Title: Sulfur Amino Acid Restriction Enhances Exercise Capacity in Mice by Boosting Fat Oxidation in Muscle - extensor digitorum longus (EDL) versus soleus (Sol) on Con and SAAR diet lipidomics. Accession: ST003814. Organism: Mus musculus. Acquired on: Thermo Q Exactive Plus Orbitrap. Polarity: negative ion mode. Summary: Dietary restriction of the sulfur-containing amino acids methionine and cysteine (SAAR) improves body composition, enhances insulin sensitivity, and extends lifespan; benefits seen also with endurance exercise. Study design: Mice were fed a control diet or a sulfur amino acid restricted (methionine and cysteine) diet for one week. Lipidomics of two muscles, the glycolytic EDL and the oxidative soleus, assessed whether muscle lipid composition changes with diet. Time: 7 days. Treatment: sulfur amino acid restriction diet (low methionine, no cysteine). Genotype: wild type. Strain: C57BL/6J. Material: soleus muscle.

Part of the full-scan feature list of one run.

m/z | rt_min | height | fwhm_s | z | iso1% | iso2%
217.003 | 9.66 | 1.6e5 | 15 | - | - | -
469.331 | 9.66 | 1.5e5 | 14 | - | - | -
579.463 | 9.66 | 1.5e5 | 34 | - | - | -
597.473 | 9.66 | 1.3e5 | 17 | - | - | -
465.304 | 9.69 | 8.8e5 | 11 | 1 | 24 | -
542.197 | 9.69 | 8.2e5 | 19 | 1 | 45 | -
741.531 | 9.69 | 8.1e5 | 8 | 1 | 71 | -
971.615 | 9.69 | 6.3e5 | 6 | 1 | 73 | -
572.417 | 9.69 | 4.9e5 | 15 | - | - | -
391.230 | 9.69 | 4.5e5 | 7 | - | - | -
511.437 | 9.69 | 4.3e5 | 15 | 1 | 38 | -
449.192 | 9.69 | 4.0e5 | 19 | - | - | -
478.052 | 9.69 | 4.0e5 | 19 | - | - | -
765.641 | 9.69 | 3.8e5 | 6 | 1 | 69 | -
453.212 | 9.69 | 3.5e5 | 10 | - | - | -
793.635 | 9.69 | 3.2e5 | 10 | - | - | -
769.454 | 9.69 | 2.9e5 | 13 | 1 | 56 | -
717.412 | 9.69 | 2.8e5 | 10 | - | - | -
689.406 | 9.69 | 2.5e5 | 10 | - | - | -
487.182 | 9.69 | 2.5e5 | 8 | - | - | -
495.259 | 9.69 | 2.2e5 | 7 | - | - | -
298.193 | 9.69 | 2.0e5 | 4 | - | - | -
655.334 | 9.69 | 1.9e5 | 7 | - | - | -
377.231 | 9.69 | 1.8e5 | 8 | - | - | -
853.507 | 9.69 | 1.7e5 | 13 | - | - | -
457.317 | 9.69 | 1.6e5 | 13 | - | - | -
884.492 | 9.69 | 1.5e5 | 8 | - | - | -
985.630 | 9.71 | 9.4e5 | 7 | 1 | 69 | 26
481.426 | 9.71 | 9.2e5 | 11 | 1 | 38 | -
752.307 | 9.71 | 9.2e5 | 10 | 1 | 51 | 79
451.252 | 9.71 | 7.2e5 | 21 | 1 | 31 | -
979.614 | 9.71 | 6.8e5 | 6 | 1 | 57 | 26
731.426 | 9.71 | 5.9e5 | 18 | - | - | -
427.307 | 9.71 | 3.1e5 | 17 | - | - | -
997.586 | 9.71 | 2.9e5 | 6 | 1 | 83 | -
707.382 | 9.71 | 2.5e5 | 14 | - | - | -
665.398 | 9.71 | 2.4e5 | 6 | - | - | -
498.140 | 9.71 | 2.2e5 | 8 | - | - | -
491.098 | 9.71 | 2.0e5 | 13 | - | - | -
623.490 | 9.71 | 1.9e5 | 15 | - | - | -
488.098 | 9.71 | 1.8e5 | 8 | - | - | -
528.391 | 9.71 | 1.8e5 | 11 | - | - | -
719.511 | 9.71 | 1.6e5 | 11 | - | - | -
295.228 | 9.71 | 1.6e5 | 7 | - | - | -
423.221 | 9.71 | 1.6e5 | 8 | - | - | -
485.098 | 9.71 | 1.3e5 | 15 | - | - | -
281.176 | 9.71 | 1.3e5 | 17 | - | - | -
611.469 | 9.73 | 9.5e5 | 7 | 1 | 43 | -
633.450 | 9.73 | 7.3e5 | 8 | 1 | 40 | -
493.298 | 9.73 | 3.0e5 | 22 | 1 | 41 | -
544.421 | 9.73 | 2.9e5 | 14 | - | - | -
834.465 | 9.73 | 2.7e5 | 10 | - | - | -
721.565 | 9.73 | 1.7e5 | 10 | - | - | -
312.687 | 9.73 | 1.7e5 | 8 | - | - | -
345.243 | 9.73 | 1.5e5 | 19 | - | - | -
335.260 | 9.73 | 1.5e5 | 7 | - | - | -
373.239 | 9.73 | 1.5e5 | 8 | - | - | -
514.411 | 9.73 | 1.3e5 | 8 | - | - | -
474.059 | 9.75 | 1.2e6 | 19 | 1 | 24 | 93
389.291 | 9.75 | 5.1e5 | 10 | - | - | -
375.290 | 9.75 | 2.4e5 | 60 | - | - | -
311.296 | 9.75 | 1.9e5 | 8 | - | - | -
388.285 | 9.75 | 1.7e5 | 7 | - | - | -
748.585 | 9.75 | 1.4e5 | 13 | - | - | -
333.220 | 9.75 | 1.4e5 | 7 | - | - | -
563.409 | 9.78 | 9.3e5 | 10 | 1 | 43 | -
289.217 | 9.78 | 8.9e5 | 10 | 1 | 24 | -
379.247 | 9.78 | 4.2e5 | 8 | - | - | -
458.086 | 9.78 | 3.2e5 | 8 | - | - | -
870.513 | 9.78 | 3.0e5 | 22 | - | - | -
253.254 | 9.78 | 2.7e5 | 11 | - | - | -
868.498 | 9.78 | 2.4e5 | 48 | - | - | -
460.082 | 9.78 | 2.2e5 | 8 | - | - | -
411.193 | 9.78 | 2.1e5 | 6 | - | - | -
363.291 | 9.78 | 1.9e5 | 35 | - | - | -
255.197 | 9.78 | 1.3e5 | 24 | - | - | -
685.396 | 9.80 | 6.2e5 | 11 | 1 | 40 | -
275.202 | 9.80 | 5.6e5 | 10 | - | - | -
771.469 | 9.80 | 4.0e5 | 11 | 1 | 61 | -
327.290 | 9.80 | 2.9e5 | 18 | - | - | -
469.354 | 9.80 | 2.8e5 | 13 | - | - | -
701.391 | 9.80 | 2.6e5 | 11 | 1 | 60 | -
567.463 | 9.80 | 2.5e5 | 52 | - | - | -
477.394 | 9.80 | 2.1e5 | 8 | - | - | -
645.412 | 9.80 | 2.0e5 | 6 | - | - | -
623.409 | 9.80 | 2.0e5 | 8 | - | - | -
927.813 | 9.80 | 1.9e5 | 6 | 1 | 77 | -
395.316 | 9.80 | 1.8e5 | 19 | - | - | -
466.331 | 9.80 | 1.8e5 | 6 | - | - | -
449.327 | 9.80 | 1.5e5 | 4 | - | - | -
553.227 | 9.82 | 2.4e5 | 7 | - | - | -
631.494 | 9.82 | 2.0e5 | 6 | - | - | -
569.458 | 9.82 | 1.8e5 | 14 | 1 | 60 | -
373.275 | 9.82 | 1.7e5 | 42 | - | - | -
477.224 | 9.85 | 5.4e5 | 22 | 1 | 35 | -
314.039 | 9.85 | 5.3e5 | 13 | - | - | -
757.610 | 9.85 | 5.0e5 | 13 | 1 | 69 | -
453.179 | 9.85 | 1.7e5 | 17 | - | - | -
664.965 | 9.85 | 1.7e5 | 38 | - | - | -
871.518 | 9.85 | 1.4e5 | 39 | - | - | -
760.585 | 9.87 | 6.4e5 | 11 | 1 | 46 | -
973.630 | 9.87 | 3.5e5 | 8 | 1 | 77 | -
591.442 | 9.87 | 3.3e5 | 8 | 1 | 49 | -
669.510 | 9.87 | 3.1e5 | 7 | 1 | 49 | -
534.070 | 9.87 | 2.9e5 | 19 | - | - | -
337.237 | 9.87 | 2.4e5 | 10 | - | - | -
489.097 | 9.87 | 1.6e5 | 8 | - | - | -
586.433 | 9.87 | 1.6e5 | 29 | - | - | -
411.201 | 9.87 | 1.5e5 | 6 | - | - | -
367.227 | 9.87 | 1.3e5 | 11 | - | - | -
733.566 | 9.89 | 5.0e5 | 11 | 1 | 49 | -
350.176 | 9.89 | 3.7e5 | 10 | - | - | -
719.427 | 9.89 | 3.5e5 | 13 | 1 | 42 | -
643.457 | 9.89 | 3.4e5 | 6 | - | - | -
661.423 | 9.89 | 2.0e5 | 7 | - | - | -
553.483 | 9.89 | 1.7e5 | 18 | - | - | -
331.228 | 9.89 | 1.6e5 | 13 | - | - | -
442.088 | 9.89 | 1.6e5 | 7 | - | - | -
490.099 | 9.89 | 1.6e5 | 6 | - | - | -
432.290 | 9.89 | 1.4e5 | 8 | - | - | -
811.496 | 9.89 | 1.3e5 | 14 | - | - | -
377.306 | 9.89 | 1.3e5 | 13 | - | - | -
439.380 | 9.92 | 4.7e5 | 14 | 1 | 22 | -
383.317 | 9.92 | 4.2e5 | 11 | - | - | -
314.402 | 9.92 | 3.9e5 | 10 | - | - | -
431.316 | 9.92 | 2.2e5 | 13 | - | - | -
656.394 | 9.92 | 1.8e5 | 8 | 1 | 55 | -
523.473 | 9.92 | 1.4e5 | 17 | - | - | -
961.630 | 9.92 | 1.4e5 | 11 | - | - | -
950.489 | 9.92 | 1.3e5 | 10 | - | - | -
848.566 | 9.94 | 2.1e5 | 13 | - | - | -
687.411 | 9.94 | 1.7e5 | 22 | - | - | -
579.441 | 9.94 | 1.6e5 | 10 | - | - | -
567.333 | 9.94 | 1.5e5 | 8 | - | - | -
403.285 | 9.94 | 1.3e5 | 106 | - | - | -
993.860 | 9.96 | 1.0e6 | 7 | 1 | 61 | 20
359.176 | 9.96 | 4.4e5 | 19 | 1 | 30 | 34
386.195 | 9.96 | 4.2e5 | 19 | - | - | -
491.411 | 9.96 | 3.0e5 | 10 | - | - | -
201.802 | 9.96 | 2.2e5 | 53 | - | - | -
523.437 | 9.96 | 2.0e5 | 38 | 1 | 26 | -
379.229 | 9.96 | 1.5e5 | 19 | - | - | -
407.353 | 9.96 | 1.4e5 | 18 | - | - | -
283.207 | 9.96 | 1.4e5 | 7 | - | - | -
607.495 | 9.96 | 1.3e5 | 13 | - | - | -
291.989 | 9.96 | 1.3e5 | 17 | - | - | -
409.369 | 9.99 | 9.5e5 | 18 | 1 | 30 | -
530.197 | 9.99 | 4.3e5 | 17 | - | - | -
793.629 | 9.99 | 3.7e5 | 7 | 1 | 48 | -
864.561 | 9.99 | 2.9e5 | 14 | 1 | 42 | -
842.477 | 9.99 | 2.7e5 | 7 | - | - | -
485.348 | 9.99 | 2.2e5 | 8 | - | - | -
437.192 | 9.99 | 2.1e5 | 8 | - | - | -
810.492 | 9.99 | 2.0e5 | 40 | - | - | -
265.217 | 9.99 | 1.9e5 | 11 | - | - | -
840.478 | 9.99 | 1.8e5 | 6 | - | - | -
945.791 | 9.99 | 1.6e5 | 7 | - | - | -
740.307 | 9.99 | 1.5e5 | 7 | - | - | -
725.642 | 10.01 | 5.6e5 | 8 | 1 | 56 | -
657.510 | 10.01 | 3.2e5 | 10 | 1 | 54 | -
819.650 | 10.01 | 2.5e5 | 8 | 1 | 53 | -
811.587 | 10.01 | 2.2e5 | 12 | 1 | 51 | -
221.842 | 10.01 | 2.2e5 | 10 | - | - | -
786.638 | 10.01 | 1.8e5 | 6 | - | - | -
679.633 | 10.01 | 1.6e5 | 14 | - | - | -
547.227 | 10.01 | 1.5e5 | 6 | - | - | -
393.337 | 10.03 | 7.0e5 | 11 | 1 | 34 | -
415.307 | 10.03 | 4.3e5 | 17 | 1 | 28 | -
385.169 | 10.03 | 3.1e5 | 8 | - | - | -
427.166 | 10.03 | 1.4e5 | 8 | - | - | -
424.124 | 10.03 | 1.3e5 | 7 | - | - | -
683.595 | 10.06 | 5.2e5 | 11 | 1 | 46 | -
686.570 | 10.06 | 4.2e5 | 11 | 1 | 39 | -
659.550 | 10.06 | 3.6e5 | 11 | 1 | 67 | 48
806.607 | 10.06 | 3.5e5 | 15 | - | - | -
999.870 | 10.06 | 2.8e5 | 7 | - | - | -
912.561 | 10.06 | 2.3e5 | 26 | - | - | -
933.860 | 10.06 | 2.2e5 | 6 | - | - | -
369.204 | 10.06 | 2.0e5 | 11 | - | - | -
925.797 | 10.06 | 1.6e5 | 6 | - | - | -
701.608 | 10.06 | 1.6e5 | 10 | - | - | -
953.829 | 10.08 | 1.1e6 | 10 | 1 | 69 | 25
841.627 | 10.08 | 9.9e5 | 15 | 1 | 39 | -
813.597 | 10.08 | 8.4e5 | 14 | 1 | 52 | 16
699.601 | 10.08 | 8.3e5 | 12 | - | - | -
555.442 | 10.08 | 7.7e5 | 10 | 1 | 41 | -
465.223 | 10.08 | 5.4e5 | 15 | 1 | 25 | -
335.220 | 10.08 | 4.7e5 | 14 | 1 | 27 | -
511.437 | 10.08 | 4.1e5 | 21 | 1 | 48 | -
304.226 | 10.08 | 3.8e5 | 19 | - | - | -
857.594 | 10.08 | 3.4e5 | 12 | 1 | 55 | -
404.296 | 10.08 | 3.4e5 | 14 | - | - | -
507.442 | 10.08 | 2.9e5 | 12 | - | - | -
817.541 | 10.08 | 2.0e5 | 8 | - | - | -
464.056 | 10.08 | 1.8e5 | 15 | - | - | -
531.200 | 10.08 | 1.8e5 | 12 | - | - | -
337.194 | 10.08 | 1.5e5 | 10 | - | - | -
817.630 | 10.08 | 1.3e5 | 8 | - | - | -
849.570 | 10.08 | 1.3e5 | 12 | - | - | -
425.400 | 10.10 | 6.4e5 | 11 | 1 | 28 | -
